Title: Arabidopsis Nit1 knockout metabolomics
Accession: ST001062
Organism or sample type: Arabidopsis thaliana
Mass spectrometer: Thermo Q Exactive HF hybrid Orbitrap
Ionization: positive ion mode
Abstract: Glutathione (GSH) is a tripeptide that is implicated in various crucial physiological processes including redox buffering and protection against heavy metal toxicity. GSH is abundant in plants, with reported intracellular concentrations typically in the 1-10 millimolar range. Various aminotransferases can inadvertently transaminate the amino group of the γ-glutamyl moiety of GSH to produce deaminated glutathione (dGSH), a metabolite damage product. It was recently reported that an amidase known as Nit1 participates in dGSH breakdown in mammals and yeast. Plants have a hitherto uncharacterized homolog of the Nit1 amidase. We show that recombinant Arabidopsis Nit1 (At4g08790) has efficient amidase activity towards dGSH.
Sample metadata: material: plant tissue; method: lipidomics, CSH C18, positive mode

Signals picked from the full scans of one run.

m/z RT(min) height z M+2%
213.231 10.11 3.4e5 - -
747.609 10.11 3.3e5 1 -
1014.829 10.12 1.8e6 1 29
1019.785 10.12 1.2e6 1 34
1027.847 10.12 6.0e5 1 44
214.109 10.14 4.4e5 - -
214.100 10.16 1.3e6 - -
135.084 10.16 3.4e5 - -
924.803 10.16 7.5e5 1 32
929.758 10.16 4.7e5 1 -
409.384 10.17 3.4e5 - -
214.148 10.18 4.1e5 - -
130.161 10.19 4.7e5 - -
150.027 10.19 3.4e6 - -
163.133 10.20 2.0e6 - -
214.036 10.20 3.3e5 - -
686.646 10.21 2.2e6 1 12
691.601 10.21 4.5e5 1 -
425.802 10.22 3.2e5 2 -
999.816 10.25 1.1e6 1 26
994.861 10.27 1.2e6 1 32
279.145 10.29 4.0e5 - -
697.591 10.32 4.1e6 1 17
397.384 10.32 3.5e6 1 5
545.509 10.32 2.5e6 1 9
845.716 10.32 2.1e6 1 19
395.368 10.32 6.4e5 1 -
713.564 10.32 4.1e5 1 -
1005.804 10.32 3.7e5 1 -
150.027 10.32 3.4e6 - -
1000.853 10.32 9.7e5 1 30
409.384 10.35 7.9e5 1 -
706.651 10.35 3.4e5 1 -
964.813 10.35 3.2e5 1 39
711.607 10.37 8.5e5 1 -
279.178 10.37 5.7e5 - -
710.682 10.37 3.7e5 1 -
131.163 10.37 2.5e6 - -
214.071 10.38 4.5e5 - -
214.145 10.39 3.8e5 - -
302.145 10.42 3.6e6 - -
477.447 10.42 1.8e6 1 -
874.787 10.42 1.4e6 1 31
750.714 10.42 1.2e6 1 21
848.772 10.42 1.1e6 1 17
755.669 10.42 1.1e6 1 -
879.743 10.42 9.7e5 1 20
853.727 10.42 9.0e5 1 -
279.141 10.42 5.7e5 - -
129.102 10.42 5.5e5 - -
338.342 10.42 3.9e5 - -
371.241 10.42 3.8e5 - -
214.102 10.43 1.5e6 - -
130.162 10.45 4.4e5 - -
214.109 10.45 4.1e5 - -
214.149 10.46 3.2e5 - -
414.270 10.48 1.2e6 1 -
900.803 10.48 1.1e6 1 -
317.115 10.48 8.8e5 - -
905.759 10.48 7.7e5 1 -
579.294 10.48 5.1e5 1 -
338.233 10.48 4.1e5 1 -
691.419 10.48 3.3e5 1 -
926.818 10.49 3.7e5 1 -
685.591 10.52 4.9e5 1 -
383.368 10.52 3.3e5 - -
216.095 10.53 1.1e6 - -
214.032 10.53 4.5e5 - -
150.027 10.58 3.6e6 1 -
926.819 10.58 4.7e5 1 -
880.791 10.58 4.2e5 1 -
131.163 10.60 2.6e6 - -
135.084 10.61 3.2e5 - -
790.745 10.62 9.4e5 1 19
214.106 10.62 6.4e5 - -
795.701 10.62 5.9e5 1 -
816.761 10.62 6.5e5 1 -
821.716 10.62 3.5e5 1 -
214.070 10.65 3.9e5 - -
749.625 10.66 5.4e5 1 -
409.384 10.66 5.0e5 1 -
784.549 10.66 3.4e5 1 -
842.777 10.66 4.0e6 1 20
1022.892 10.66 1.6e6 1 -
1027.847 10.66 1.3e6 1 32
863.705 10.66 4.0e5 1 -
847.732 10.68 1.8e6 1 23
209.081 10.68 1.6e6 - -
1024.898 10.68 4.4e5 - -
714.678 10.68 3.8e5 1 -
265.144 10.68 3.8e5 - -
663.455 10.68 3.3e5 - -
214.102 10.71 1.5e6 - -
214.074 10.71 7.4e5 - -
160.023 10.71 6.6e5 - -
214.148 10.71 4.8e5 - -
214.109 10.71 4.0e5 - -
132.139 10.71 5.9e5 - -
213.230 10.71 3.2e5 - -
699.606 10.72 3.7e6 1 12
694.651 10.72 3.5e6 1 13
795.700 10.72 2.1e6 1 20
715.580 10.72 3.3e5 1 -
327.305 10.72 3.2e5 - -
562.536 10.73 6.4e5 1 -
885.748 10.74 5.0e5 1 -
880.792 10.75 1.4e6 1 24
992.845 10.76 2.0e6 1 29
997.800 10.76 1.7e6 1 22
747.609 10.76 6.6e5 1 20
850.787 10.77 3.3e5 1 -
135.084 10.78 3.2e5 - -
902.818 10.79 7.4e5 1 26
876.804 10.79 5.5e5 1 -
907.773 10.79 4.3e5 1 -
130.162 10.81 4.2e5 - -
149.017 10.81 3.5e5 - -
881.758 10.81 3.5e5 - -
830.776 10.81 3.2e5 1 -
303.147 10.82 3.4e5 - -
279.174 10.87 4.8e5 - -
144.175 10.88 7.5e5 - -
579.294 10.88 5.4e5 1 -
163.133 10.90 1.9e6 - -
214.034 10.92 4.0e5 - -
135.084 10.92 3.3e5 - -
978.865 10.93 1.3e6 1 -
983.821 10.93 5.3e5 1 51
897.864 10.95 4.5e5 1 -
121.029 10.95 3.5e5 - -
868.828 10.96 1.1e6 - -
939.913 10.96 8.0e5 1 20
890.763 10.96 7.7e5 1 -
980.869 10.96 6.2e5 1 -
873.783 10.96 5.4e5 - -
908.822 10.96 4.1e5 1 -
896.846 10.96 3.7e5 - -
831.780 10.97 4.8e5 - -
214.109 10.97 4.7e5 - -
131.163 10.98 2.8e6 - -
830.777 10.99 8.6e5 - -
835.731 10.99 3.7e5 1 -
149.032 10.99 3.3e5 - -
149.031 11.00 3.3e5 - -
839.706 11.03 4.2e5 1 -
463.430 11.03 3.7e5 1 -
369.352 11.03 3.6e5 - -
214.080 11.04 2.0e6 - -
844.792 11.04 8.9e5 1 33
849.747 11.04 6.0e5 1 14
562.536 11.04 5.7e5 1 -
279.145 11.04 5.4e5 - -
823.732 11.05 3.7e6 1 19
395.368 11.05 4.1e5 1 -
214.071 11.05 3.8e5 - -
276.199 11.06 3.2e5 - -
325.221 11.07 3.2e5 - -
214.101 11.09 1.4e6 - -
214.031 11.09 3.4e5 - -
279.174 11.10 5.2e5 - -
908.823 11.12 7.5e5 1 -
214.071 11.12 3.2e5 - -
131.163 11.13 2.7e6 1 -
206.894 11.13 3.6e5 - -
225.210 11.13 3.4e5 - -
211.194 11.13 3.4e5 - -
209.081 11.14 1.7e6 1 -
191.071 11.14 1.4e6 - -
327.305 11.14 6.7e5 - -
285.258 11.14 3.5e5 - -
1020.876 11.15 3.5e6 1 29
823.732 11.15 2.2e6 1 18
1025.831 11.15 1.9e6 1 28
747.609 11.15 1.1e6 1 16
562.536 11.15 9.6e5 1 -
1091.958 11.15 4.2e5 1 -
1090.954 11.15 3.6e5 - -
948.855 11.15 5.2e5 1 28
380.280 11.18 9.2e5 - -
323.197 11.18 7.6e5 - -
338.342 11.18 5.0e5 - -
371.241 11.18 4.1e5 - -
1000.849 11.18 7.0e5 1 22
135.084 11.20 3.3e5 - -
163.133 11.21 1.9e6 - -
214.071 11.21 3.7e5 - -
191.071 11.23 1.4e6 1 -
167.034 11.24 5.8e5 - -
214.031 11.27 3.5e5 - -
743.612 11.28 3.3e5 1 -
727.638 11.28 3.8e6 1 15
131.163 11.28 2.8e6 - -
1006.897 11.29 8.8e5 1 33
130.161 11.31 5.1e5 - -
369.353 11.33 4.9e5 1 -
135.084 11.34 3.3e5 - -
213.233 11.35 3.2e5 - -
214.953 11.35 3.2e5 - -
258.150 11.35 3.6e5 - -
858.808 11.38 7.2e5 1 27
